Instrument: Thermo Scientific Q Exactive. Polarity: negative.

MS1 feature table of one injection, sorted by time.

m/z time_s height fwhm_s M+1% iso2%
235.006 458 5.2e4 33 - -
76.012 458 5.1e4 29 - -
264.018 458 5.0e4 7 - -
200.931 460 5.2e4 51 - -
314.905 460 4.9e4 39 - -
130.889 461 1.6e5 12 - -
144.869 461 1.4e5 34 - -
146.867 461 1.4e5 37 - -
312.908 461 1.2e5 40 - -
151.062 461 9.4e4 6 - -
286.912 461 6.7e4 6 - -
117.055 461 6.4e4 113 - -
174.964 461 5.8e4 9 - -
110.899 461 5.2e4 24 - -
254.938 461 4.1e4 10 - -
116.972 463 2.4e5 82 - -
220.971 463 1.8e5 19 - -
96.922 463 1.7e5 63 - -
128.892 463 1.3e5 14 - -
158.871 463 1.2e5 10 - -
252.941 463 1.1e5 17 - -
118.969 463 8.6e4 83 - -
132.954 463 8.4e4 49 - -
365.011 463 7.5e4 10 - -
160.867 463 6.4e4 9 - -
132.886 463 5.0e4 10 - -
371.105 463 4.9e4 30 - -
148.864 463 4.8e4 16 - -
321.103 463 4.8e4 9 - -
254.070 463 4.0e4 10 - -
285.182 463 3.9e4 14 - -
243.062 464 4.3e5 9 8 -
330.919 464 4.2e5 22 23 46
276.978 464 3.3e5 11 16 38
287.034 464 3.1e5 10 - -
130.957 464 2.1e5 49 - -
144.045 464 1.5e5 49 - -
323.011 464 1.4e5 12 - -
206.040 464 1.3e5 17 - -
94.030 464 8.5e4 65 - -
